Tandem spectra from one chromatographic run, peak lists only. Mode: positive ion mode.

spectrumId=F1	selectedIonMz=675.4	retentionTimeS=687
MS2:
- [675.4,999]
- [226.9,334]
- [675.6,122]
- [673.6,118]
- [337.2,109]
- [103.0,105]
- [673.6,105]
- [557.8,92]
- [119.1,90]
- [388.8,86]
- [672.9,86]
- [272.0,79]
- [404.9,79]
- [525.5,79]
- [554.2,79]
- [363.0,77]
- [376.3,77]
- [541.9,77]
- [672.6,77]
- [370.2,75]
- [541.3,75]
- [675.8,66]
//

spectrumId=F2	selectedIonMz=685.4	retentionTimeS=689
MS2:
- [685.4,999]
- [226.9,97]
- [325.1,56]
- [683.4,53]
- [390.2,42]
- [264.3,40]
- [345.2,40]
- [405.3,40]
- [682.4,40]
- [410.4,39]
- [685.7,39]
- [615.1,38]
- [362.9,37]
- [430.9,37]
- [241.3,36]
- [383.1,36]
- [647.5,35]
- [683.4,35]
- [682.9,34]
- [683.0,34]
- [311.3,33]
- [343.3,33]
- [440.2,33]
- [556.5,33]
- [216.9,33]
- [282.3,32]
- [666.6,27]
- [682.6,27]
- [685.7,25]
- [683.6,22]
//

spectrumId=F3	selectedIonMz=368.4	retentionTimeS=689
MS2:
- [368.3,999]
- [282.3,613]
- [326.3,477]
- [308.3,112]
- [309.3,105]
- [283.3,83]
- [230.0,73]
- [284.3,73]
- [309.0,64]
- [301.2,60]
- [335.8,58]
- [312.9,56]
- [366.1,53]
- [219.0,51]
- [334.8,51]
- [336.1,51]
- [75.5,50]
- [302.2,50]
- [327.3,50]
- [284.3,47]
- [313.2,47]
- [366.4,47]
- [368.4,46]
- [89.5,45]
- [301.2,45]
- [312.3,41]
- [252.9,38]
//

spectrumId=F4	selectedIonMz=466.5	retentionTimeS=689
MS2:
- [466.5,999]
- [464.5,107]
- [159.0,84]
- [227.0,65]
- [133.5,63]
- [464.3,60]
- [463.4,59]
- [466.8,55]
- [89.5,54]
- [227.0,54]
- [108.0,51]
- [184.9,51]
- [242.7,51]
- [464.1,51]
- [463.8,50]
- [352.8,48]
- [447.2,48]
- [252.9,46]
- [405.0,46]
- [295.4,45]
- [463.2,44]
- [466.4,44]
- [466.2,43]
- [466.3,41]
- [242.3,36]
//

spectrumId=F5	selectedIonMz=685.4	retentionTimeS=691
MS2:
- [685.4,999]
- [226.9,106]
- [362.9,58]
- [282.3,45]
- [685.6,42]
- [685.6,36]
- [369.9,31]
- [174.9,30]
- [682.6,29]
- [421.3,29]
- [683.7,27]
- [318.3,26]
- [362.8,26]
- [566.9,26]
- [599.5,26]
- [238.9,26]
- [227.0,25]
- [350.8,25]
- [228.0,24]
- [262.2,24]
- [570.4,24]
- [665.0,24]
- [681.7,24]
- [320.9,24]
- [670.5,24]
- [330.8,23]
- [399.3,23]
- [484.6,23]
- [666.6,23]
- [675.1,23]
- [184.9,22]
- [470.7,22]
- [627.9,22]
- [683.5,22]
//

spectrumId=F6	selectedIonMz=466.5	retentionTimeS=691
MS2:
- [466.5,999]
- [282.3,69]
- [159.0,51]
- [466.6,48]
- [283.1,43]
- [228.0,39]
- [242.3,39]
- [419.5,38]
- [464.4,38]
- [466.3,35]
- [430.9,35]
- [464.5,34]
- [312.3,33]
- [226.9,32]
- [242.2,31]
- [172.2,28]
- [464.5,28]
- [463.5,26]
//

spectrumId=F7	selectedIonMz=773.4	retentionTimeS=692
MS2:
- [773.3,999]
- [226.9,985]
- [473.1,423]
- [417.0,356]
- [362.9,355]
- [566.9,315]
- [498.9,214]
- [430.9,185]
- [418.0,180]
- [634.9,123]
- [147.1,120]
- [707.6,115]
- [289.1,103]
- [773.6,103]
- [360.9,99]
- [401.2,99]
- [313.0,94]
- [159.0,89]
- [773.1,84]
- [294.9,82]
- [211.2,79]
- [431.9,79]
- [706.6,79]
- [499.9,77]
- [773.0,75]
- [422.9,74]
- [471.1,74]
- [417.1,72]
- [482.8,72]
- [345.2,70]
- [549.1,70]
- [635.9,70]
- [709.4,70]
- [770.7,70]
- [148.1,67]
- [243.9,67]
//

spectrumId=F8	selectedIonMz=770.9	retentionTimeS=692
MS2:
- [226.9,999]
- [473.1,582]
- [362.9,542]
- [430.9,406]
- [566.9,404]
- [159.0,378]
- [345.2,344]
- [498.9,317]
- [634.9,283]
- [417.0,206]
- [706.6,176]
- [418.0,162]
- [147.1,157]
- [474.1,157]
- [702.9,147]
- [495.6,138]
- [227.9,134]
- [522.6,119]
- [770.8,117]
- [135.1,111]
- [132.1,106]
- [172.1,106]
- [515.9,104]
- [550.1,102]
- [68.6,100]
- [499.9,98]
- [607.2,96]
- [702.1,96]
- [360.9,94]
- [407.4,94]
- [401.4,91]
- [451.4,91]
- [635.9,89]
- [713.4,87]
- [768.7,87]
- [108.1,85]
//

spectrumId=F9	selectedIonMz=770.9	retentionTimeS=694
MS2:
- [226.9,999]
- [362.9,736]
- [498.9,701]
- [430.9,561]
- [634.9,386]
- [566.9,373]
- [473.1,319]
- [159.0,260]
- [417.0,195]
- [702.9,188]
- [474.1,171]
- [345.2,128]
- [360.9,121]
- [113.1,115]
- [230.9,108]
- [418.0,101]
- [499.9,99]
- [626.5,99]
- [415.1,97]
- [770.8,92]
- [401.2,90]
- [473.2,90]
- [706.6,90]
- [122.1,88]
- [495.3,88]
- [502.9,87]
- [54.1,85]
- [158.6,85]
- [228.0,85]
- [388.9,83]
- [703.0,83]
- [189.2,79]
- [301.2,79]
- [284.9,78]
- [432.9,78]
- [767.5,78]
//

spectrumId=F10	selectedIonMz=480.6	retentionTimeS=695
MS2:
- [480.5,999]
- [256.3,120]
- [254.0,79]
- [450.0,58]
- [145.1,49]
- [361.7,49]
- [139.1,48]
- [146.9,48]
- [278.1,47]
- [331.8,47]
- [174.9,45]
- [279.2,44]
- [227.0,42]
- [314.1,42]
- [456.8,42]
- [447.1,41]
- [375.0,40]
- [416.3,40]
- [226.9,39]
- [228.3,39]
- [429.1,39]
- [441.3,38]
- [477.5,31]
//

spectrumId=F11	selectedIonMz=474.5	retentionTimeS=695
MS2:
- [474.5,999]
- [472.5,305]
- [471.3,117]
- [226.9,109]
- [231.0,81]
- [474.3,76]
- [472.3,71]
- [439.4,67]
- [474.8,65]
- [173.1,62]
- [184.9,62]
- [286.8,62]
- [252.9,61]
- [201.0,59]
- [120.3,54]
- [192.1,54]
- [266.3,54]
- [371.2,54]
- [474.1,53]
- [320.9,50]
//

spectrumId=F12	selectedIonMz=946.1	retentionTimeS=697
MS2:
- [494.6,999]
- [495.6,368]
- [226.9,239]
- [159.0,163]
- [496.6,155]
- [509.0,106]
- [873.7,106]
- [522.6,102]
- [439.5,100]
- [430.9,94]
- [593.3,94]
- [784.3,94]
- [507.9,90]
- [441.2,86]
- [455.3,86]
- [666.3,82]
- [882.3,82]
- [281.0,80]
- [404.9,80]
- [624.8,80]
- [676.9,80]
- [342.8,78]
- [362.9,78]
- [383.8,78]
- [497.6,78]
- [944.2,78]
- [242.9,76]
- [242.9,74]
- [387.4,74]
- [89.2,72]
- [768.7,72]
- [536.3,69]
- [492.5,61]
- [498.9,55]
- [945.7,55]
- [634.9,49]
//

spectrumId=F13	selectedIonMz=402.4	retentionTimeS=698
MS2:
- [402.4,999]
- [150.1,142]
- [400.2,100]
- [402.6,78]
- [390.3,70]
- [151.1,68]
- [283.3,59]
- [119.1,58]
- [133.1,58]
- [327.1,57]
- [331.2,57]
- [402.7,55]
- [152.1,52]
- [172.9,52]
- [104.5,51]
- [132.1,46]
//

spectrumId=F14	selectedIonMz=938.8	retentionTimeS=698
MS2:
- [227.0,999]
- [362.9,248]
- [494.6,202]
- [430.9,164]
- [159.0,162]
- [294.9,153]
- [402.4,129]
- [506.9,115]
- [604.4,102]
- [313.2,97]
- [495.6,93]
- [660.8,93]
- [702.9,93]
- [199.0,91]
- [201.0,91]
- [263.2,91]
- [363.9,91]
- [697.6,91]
- [399.9,89]
- [483.3,89]
- [365.0,86]
- [936.5,86]
- [243.9,84]
- [263.1,84]
- [403.4,84]
- [634.9,84]
- [635.9,84]
- [909.7,84]
- [261.1,82]
- [494.3,82]
- [906.8,82]
- [935.6,82]
- [541.9,80]
- [734.7,80]
- [801.0,80]
- [261.2,77]
//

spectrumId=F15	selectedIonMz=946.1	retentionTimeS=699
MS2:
- [494.6,999]
- [495.6,449]
- [362.9,157]
- [430.9,152]
- [438.5,104]
- [227.0,89]
- [943.6,72]
- [218.9,64]
- [452.5,64]
- [495.3,64]
- [495.1,63]
- [235.1,61]
- [467.5,60]
- [583.9,60]
- [126.3,58]
- [336.9,58]
- [677.3,58]
- [424.4,57]
- [913.1,57]
- [320.9,55]
- [403.9,55]
- [941.7,55]
- [420.9,54]
- [466.5,54]
- [496.6,54]
- [620.5,54]
- [720.8,54]
- [805.8,54]
- [294.9,52]
- [397.3,52]
- [447.9,52]
- [469.3,52]
- [676.9,52]
- [925.8,52]
- [566.9,51]
- [404.9,48]
//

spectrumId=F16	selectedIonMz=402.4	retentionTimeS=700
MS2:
- [402.4,999]
- [150.1,297]
- [133.1,65]
- [150.5,58]
- [402.3,51]
- [117.1,48]
- [387.9,48]
- [173.0,47]
- [134.0,44]
- [146.1,43]
- [132.1,42]
- [269.3,40]
- [153.0,39]
- [400.2,38]
- [399.3,35]
//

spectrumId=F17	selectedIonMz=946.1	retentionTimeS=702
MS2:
- [494.6,999]
- [495.6,535]
- [226.9,190]
- [466.5,180]
- [494.5,102]
- [648.9,96]
- [941.6,92]
- [896.2,88]
- [97.0,84]
- [266.0,84]
- [496.6,84]
- [447.9,82]
- [895.3,82]
- [494.6,80]
- [881.3,80]
- [159.0,78]
- [420.9,78]
- [932.2,78]
- [252.9,76]
- [271.1,76]
- [497.5,76]
- [833.7,76]
- [310.9,74]
- [452.5,74]
- [453.3,72]
- [471.3,72]
- [730.6,72]
- [467.5,71]
- [470.3,71]
- [666.8,71]
- [184.1,69]
- [243.9,69]
- [447.4,69]
- [566.9,69]
- [702.9,69]
- [847.9,69]
//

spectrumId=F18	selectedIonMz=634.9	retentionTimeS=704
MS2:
- [226.9,999]
- [362.9,663]
- [430.9,623]
- [159.0,399]
- [498.9,173]
- [363.9,125]
- [634.7,112]
- [256.3,106]
- [368.0,95]
- [618.6,95]
- [228.0,93]
- [632.6,93]
- [566.9,89]
- [632.4,89]
- [520.6,87]
- [631.6,87]
- [634.6,85]
- [148.8,82]
- [364.9,82]
- [509.7,82]
- [631.4,82]
- [359.5,78]
- [354.3,76]
- [473.3,74]
- [160.0,70]
- [635.2,63]
- [294.9,57]
- [620.7,57]
- [634.9,57]
- [431.9,51]
- [632.5,51]
//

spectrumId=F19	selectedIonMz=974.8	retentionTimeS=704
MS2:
- [494.6,999]
- [495.6,281]
- [430.9,241]
- [838.8,227]
- [566.9,170]
- [226.9,157]
- [498.9,152]
- [522.6,120]
- [634.9,99]
- [523.6,96]
- [974.8,90]
- [496.6,88]
- [839.8,83]
- [702.9,76]
- [221.1,67]
- [438.5,63]
- [926.8,63]
- [326.2,62]
- [499.9,62]
- [299.0,61]
- [974.8,59]
- [494.3,58]
- [635.8,56]
- [101.0,55]
- [294.9,55]
- [639.7,55]
- [88.9,54]
- [159.0,54]
- [495.0,52]
- [962.1,52]
- [726.9,51]
- [799.9,51]
- [228.0,50]
- [435.0,50]
- [608.9,50]
- [719.3,50]
//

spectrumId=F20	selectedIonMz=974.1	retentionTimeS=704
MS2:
- [494.6,999]
- [226.9,719]
- [495.6,374]
- [430.9,213]
- [838.8,199]
- [362.9,182]
- [770.8,181]
- [702.9,154]
- [703.9,143]
- [634.9,130]
- [494.7,120]
- [880.8,103]
- [228.0,98]
- [294.9,98]
- [394.9,96]
- [709.8,96]
- [123.0,90]
- [523.6,90]
- [159.1,83]
- [270.2,83]
- [320.9,81]
- [436.8,81]
- [709.4,75]
- [159.0,73]
- [531.0,73]
- [627.7,73]
- [706.7,73]
- [707.7,73]
- [471.1,71]
- [481.5,71]
- [494.1,71]
- [494.3,71]
- [928.7,70]
- [242.9,68]
- [496.6,68]
- [563.4,68]
//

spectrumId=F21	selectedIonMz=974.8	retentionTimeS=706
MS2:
- [494.6,999]
- [495.6,482]
- [226.9,249]
- [838.8,212]
- [362.9,147]
- [430.9,142]
- [498.9,142]
- [496.6,141]
- [702.9,103]
- [566.9,87]
- [438.5,85]
- [974.8,68]
- [690.6,65]
- [789.8,64]
- [890.4,60]
- [903.0,60]
- [93.8,56]
- [336.9,56]
- [693.9,56]
- [803.8,54]
- [493.4,53]
- [888.3,53]
- [436.8,51]
- [495.5,51]
- [607.4,51]
- [857.8,51]
- [432.9,50]
- [940.8,50]
- [945.2,50]
- [522.6,49]
- [842.3,49]
- [877.8,49]
- [934.6,49]
- [160.8,47]
- [971.7,47]
- [493.6,46]
//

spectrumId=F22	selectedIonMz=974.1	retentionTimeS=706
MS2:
- [494.6,999]
- [226.9,388]
- [495.6,340]
- [362.9,230]
- [702.9,150]
- [294.9,130]
- [496.6,129]
- [430.9,92]
- [566.9,89]
- [159.0,84]
- [771.8,69]
- [522.6,67]
- [835.8,65]
- [770.9,56]
- [838.8,56]
- [907.3,54]
- [110.8,51]
- [466.5,51]
- [495.2,50]
- [498.9,49]
- [147.1,48]
- [308.2,48]
- [364.9,48]
- [391.3,48]
- [205.1,47]
- [266.0,47]
- [431.0,47]
- [753.4,47]
- [146.3,46]
- [326.9,46]
- [510.1,46]
- [228.0,44]
- [216.9,43]
- [473.8,43]
- [624.8,43]
- [704.9,43]
//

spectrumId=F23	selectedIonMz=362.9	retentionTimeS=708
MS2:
- [227.0,999]
- [159.0,430]
- [363.2,117]
- [91.0,68]
- [360.3,63]
- [363.2,43]
- [363.2,41]
- [315.5,40]
- [228.0,37]
- [283.2,36]
- [68.3,34]
- [361.2,33]
- [59.2,32]
- [242.1,32]
- [213.2,30]
- [361.4,29]
- [287.3,29]
- [302.2,28]
- [361.2,28]
- [215.5,27]
- [360.2,25]
//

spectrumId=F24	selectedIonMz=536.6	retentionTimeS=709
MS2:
- [536.6,999]
- [534.6,111]
- [534.6,102]
- [282.3,88]
- [266.9,80]
- [284.3,80]
- [533.3,68]
- [252.9,66]
- [264.9,65]
- [536.3,64]
- [296.0,62]
- [353.3,62]
- [489.8,62]
- [504.3,60]
- [491.3,58]
- [270.3,53]
- [286.3,53]
- [116.1,52]
- [266.3,52]
- [522.4,52]
- [216.9,50]
- [484.7,50]
- [533.8,50]
- [95.1,49]
- [159.0,49]
- [200.9,49]
- [270.3,49]
- [271.0,49]
- [341.4,49]
- [163.1,46]
- [508.8,46]
- [520.6,46]
- [471.8,42]
- [492.6,36]
//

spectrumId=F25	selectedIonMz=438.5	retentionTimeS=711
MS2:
- [438.5,999]
- [258.6,77]
- [371.2,77]
- [402.0,57]
- [146.1,54]
- [413.7,51]
- [214.2,47]
- [436.4,47]
- [372.2,44]
- [215.3,43]
- [133.0,42]
- [156.2,42]
- [284.3,37]
- [438.6,32]
//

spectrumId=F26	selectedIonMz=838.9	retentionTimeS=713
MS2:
- [226.9,999]
- [159.0,327]
- [702.9,315]
- [566.9,273]
- [634.9,270]
- [430.9,268]
- [362.9,198]
- [498.9,177]
- [838.6,135]
- [228.0,125]
- [227.0,116]
- [294.9,103]
- [618.4,101]
- [229.0,99]
- [567.9,99]
- [556.8,95]
- [703.9,95]
- [431.9,91]
- [147.3,82]
- [706.6,82]
- [263.3,80]
- [633.9,80]
- [257.2,78]
- [631.0,78]
- [835.8,76]
- [543.4,74]
- [676.6,72]
- [375.3,70]
- [120.2,68]
- [305.2,68]
- [227.9,66]
- [499.9,66]
- [635.9,66]
- [701.6,66]
- [746.7,66]
- [770.8,65]
//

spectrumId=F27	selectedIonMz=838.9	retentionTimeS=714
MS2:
- [226.9,999]
- [702.9,622]
- [566.9,498]
- [430.9,473]
- [634.9,398]
- [362.9,333]
- [498.9,187]
- [706.6,180]
- [770.9,170]
- [159.0,159]
- [703.9,137]
- [431.9,107]
- [301.1,98]
- [635.9,82]
- [294.9,80]
- [567.0,80]
- [838.8,80]
- [591.5,78]
- [351.1,73]
- [838.6,73]
- [496.6,71]
- [135.0,68]
- [420.9,67]
- [599.8,61]
- [835.6,61]
- [587.5,57]
- [769.6,57]
- [306.2,56]
- [371.1,56]
- [376.5,56]
- [494.6,54]
- [497.9,54]
- [530.8,54]
- [699.0,53]
- [707.6,53]
- [306.3,52]
//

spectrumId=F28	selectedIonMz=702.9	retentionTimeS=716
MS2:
- [430.9,999]
- [227.0,580]
- [362.9,405]
- [566.9,288]
- [498.9,231]
- [159.0,194]
- [294.9,143]
- [431.9,125]
- [567.9,116]
- [494.6,76]
- [634.9,76]
- [432.9,70]
- [228.0,66]
- [420.9,64]
- [702.9,63]
- [384.9,52]
- [699.5,51]
- [638.3,50]
- [419.2,47]
- [402.2,42]
- [424.4,40]
- [197.7,39]
- [495.6,39]
- [499.9,38]
- [520.6,38]
- [160.0,38]
- [229.0,38]
- [318.9,38]
- [665.4,38]
- [235.1,37]
- [432.0,37]
- [495.6,37]
- [658.9,37]
- [700.0,37]
- [157.0,36]
- [655.4,36]
//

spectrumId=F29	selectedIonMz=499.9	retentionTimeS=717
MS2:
- [496.6,999]
- [227.0,936]
- [497.6,288]
- [159.0,253]
- [362.9,217]
- [294.9,125]
- [363.9,96]
- [497.3,91]
- [498.3,83]
- [495.6,77]
- [498.0,72]
- [496.4,68]
- [389.8,64]
- [457.1,63]
- [495.6,58]
- [334.8,55]
- [498.2,51]
- [271.3,49]
- [496.8,49]
- [497.2,49]
- [252.9,47]
- [318.9,47]
- [497.5,47]
- [498.4,47]
- [91.0,46]
- [133.6,46]
- [456.8,46]
- [496.7,46]
- [431.9,41]
- [430.9,38]
- [388.8,35]
//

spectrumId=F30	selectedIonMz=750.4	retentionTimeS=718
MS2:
- [709.4,999]
- [710.4,396]
- [711.4,340]
- [712.4,202]
- [227.0,198]
- [695.3,135]
- [747.8,118]
- [750.5,101]
- [243.9,90]
- [362.9,84]
- [159.0,83]
- [494.6,81]
- [200.9,79]
- [713.4,79]
- [421.6,75]
- [707.6,75]
- [693.3,69]
- [746.8,69]
- [747.5,64]
- [750.4,60]
- [252.9,56]
- [447.9,55]
- [560.8,55]
- [159.0,53]
- [360.2,53]
- [593.4,53]
- [325.0,49]
- [456.9,49]
- [441.3,48]
- [706.8,48]
- [708.7,48]
- [213.1,46]
- [336.9,46]
- [583.9,46]
- [45.0,45]
- [146.1,45]
//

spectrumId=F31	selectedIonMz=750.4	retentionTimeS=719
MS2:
- [709.4,999]
- [710.4,485]
- [711.4,383]
- [712.4,244]
- [226.9,200]
- [713.4,115]
- [747.9,106]
- [362.9,101]
- [498.9,101]
- [447.9,94]
- [750.5,93]
- [494.6,87]
- [746.8,84]
- [549.3,81]
- [655.3,78]
- [631.4,72]
- [711.6,66]
- [208.9,65]
- [355.1,65]
- [685.4,65]
- [613.1,63]
- [146.1,59]
- [240.9,59]
- [437.3,57]
- [608.7,57]
- [692.2,57]
- [750.4,57]
- [283.0,56]
- [404.9,56]
- [452.5,56]
- [496.6,56]
- [394.4,54]
- [422.9,54]
- [507.1,54]
- [530.8,54]
- [744.2,54]
//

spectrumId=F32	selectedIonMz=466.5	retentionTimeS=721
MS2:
- [466.5,999]
- [227.0,79]
- [464.5,55]
- [242.3,49]
- [352.8,40]
- [270.3,39]
- [451.5,39]
- [422.1,36]
- [134.1,35]
- [267.1,34]
- [466.3,34]
- [464.5,33]
- [159.0,32]
- [240.3,32]
- [227.9,28]
- [466.6,24]
//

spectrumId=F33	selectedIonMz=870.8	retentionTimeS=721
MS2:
- [593.3,999]
- [533.2,599]
- [430.9,343]
- [594.3,342]
- [226.9,339]
- [592.3,321]
- [769.6,300]
- [534.3,276]
- [585.4,164]
- [770.6,136]
- [566.9,125]
- [159.0,113]
- [770.8,102]
- [838.8,99]
- [867.5,99]
- [420.9,91]
- [634.9,87]
- [734.8,85]
- [184.9,77]
- [434.2,77]
- [593.4,77]
- [403.2,72]
- [532.4,71]
- [565.3,68]
- [591.8,68]
- [269.2,66]
- [457.8,66]
- [242.9,65]
- [362.9,65]
- [500.9,65]
- [602.4,65]
- [291.2,63]
- [613.1,63]
- [365.3,62]
- [522.6,62]
- [868.7,62]
//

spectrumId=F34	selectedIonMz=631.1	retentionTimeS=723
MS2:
- [430.9,999]
- [226.9,925]
- [362.9,854]
- [631.1,365]
- [159.0,345]
- [498.9,310]
- [536.6,152]
- [294.9,147]
- [629.4,135]
- [549.9,93]
- [628.5,88]
- [332.3,82]
- [108.1,79]
- [566.9,79]
- [631.4,79]
- [295.9,77]
- [431.9,77]
- [110.2,75]
- [595.4,75]
- [243.9,74]
- [363.8,74]
- [628.7,74]
- [511.6,72]
- [496.1,70]
- [293.0,68]
- [432.0,68]
- [352.8,67]
- [353.1,67]
- [388.8,67]
- [494.5,67]
- [628.4,67]
- [310.9,65]
- [498.8,65]
- [631.4,63]
- [58.9,61]
- [193.1,61]
//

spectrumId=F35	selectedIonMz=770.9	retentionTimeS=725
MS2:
- [227.0,999]
- [498.9,238]
- [499.9,197]
- [159.0,190]
- [362.9,185]
- [228.0,182]
- [566.9,167]
- [634.9,145]
- [147.1,133]
- [430.9,130]
- [767.5,110]
- [494.6,101]
- [569.0,92]
- [566.5,90]
- [161.1,71]
- [567.9,69]
- [706.7,69]
- [320.9,67]
- [77.6,66]
- [718.9,63]
- [768.6,63]
- [770.7,63]
- [770.8,60]
- [345.1,58]
- [438.5,56]
- [180.1,55]
- [447.9,55]
- [432.9,53]
- [223.1,52]
- [441.3,52]
- [230.9,51]
- [294.9,51]
- [708.6,51]
- [702.9,49]
- [767.6,48]
- [363.9,47]
//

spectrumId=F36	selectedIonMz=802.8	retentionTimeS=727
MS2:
- [226.9,999]
- [362.9,586]
- [498.9,404]
- [159.0,302]
- [430.9,240]
- [566.9,164]
- [634.9,131]
- [799.6,122]
- [294.9,116]
- [736.8,105]
- [247.1,103]
- [498.6,96]
- [256.9,94]
- [466.5,92]
- [537.3,92]
- [800.9,92]
- [254.2,90]
- [755.5,90]
- [187.0,87]
- [320.9,87]
- [481.4,87]
- [504.9,87]
- [213.1,83]
- [255.9,81]
- [298.9,81]
- [372.0,81]
- [420.9,81]
- [506.8,81]
- [298.0,79]
- [494.6,79]
- [228.0,77]
- [755.8,77]
- [798.7,77]
- [431.9,68]
- [802.6,68]
- [702.8,59]
//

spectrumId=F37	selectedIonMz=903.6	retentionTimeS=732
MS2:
- [227.0,999]
- [362.9,225]
- [770.9,180]
- [634.9,158]
- [702.9,141]
- [159.0,137]
- [566.9,134]
- [430.9,127]
- [903.6,119]
- [901.7,90]
- [498.9,88]
- [492.9,87]
- [263.1,80]
- [220.6,78]
- [606.3,78]
- [854.7,78]
- [285.3,74]
- [459.2,72]
- [899.7,72]
- [249.0,71]
- [771.9,71]
- [802.7,71]
- [626.3,69]
- [833.5,69]
- [884.6,68]
- [284.0,66]
- [319.2,65]
- [587.3,63]
- [734.5,63]
- [592.3,62]
- [767.4,62]
- [301.2,60]
- [313.1,60]
- [548.3,60]
- [903.7,60]
- [499.9,59]
//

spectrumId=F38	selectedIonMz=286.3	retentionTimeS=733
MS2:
- [286.3,999]
- [284.3,127]
- [284.3,92]
- [106.1,77]
- [125.1,73]
- [217.1,64]
- [57.8,63]
- [111.1,63]
- [217.1,63]
- [233.1,63]
- [207.1,60]
- [286.0,60]
- [216.9,59]
- [217.1,59]
- [185.9,57]
- [243.9,56]
- [286.3,56]
- [166.4,54]
- [218.9,51]
//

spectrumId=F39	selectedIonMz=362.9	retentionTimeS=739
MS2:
- [159.0,999]
- [227.0,984]
- [228.0,96]
- [363.2,63]
- [363.2,53]
- [226.7,44]
- [249.1,43]
- [144.1,41]
- [160.0,40]
- [214.1,40]
- [329.2,39]
- [361.2,39]
- [360.2,38]
- [72.9,37]
- [148.4,36]
- [330.3,36]
- [91.0,35]
- [177.0,35]
- [286.3,35]
- [151.9,34]
- [292.2,34]
- [163.1,33]
//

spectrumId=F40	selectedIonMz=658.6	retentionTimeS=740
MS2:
- [658.6,999]
- [494.6,123]
- [252.9,112]
- [319.0,112]
- [576.9,97]
- [655.6,91]
- [214.1,87]
- [498.9,87]
- [153.9,82]
- [398.8,82]
- [610.7,80]
- [362.9,78]
- [611.3,76]
- [450.5,70]
- [615.4,70]
- [227.0,66]
- [471.1,66]
- [524.8,66]
- [495.6,65]
- [656.6,53]
- [655.6,51]
//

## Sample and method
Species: Cyanobacteria
Acquired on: maXis
Preparation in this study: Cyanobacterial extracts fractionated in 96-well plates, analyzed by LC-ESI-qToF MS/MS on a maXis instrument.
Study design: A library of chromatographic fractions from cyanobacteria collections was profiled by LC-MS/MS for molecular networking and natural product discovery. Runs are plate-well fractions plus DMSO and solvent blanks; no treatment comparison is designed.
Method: LC-ESI-qToF MS/MS, maXis
Title: Cyanobacteria
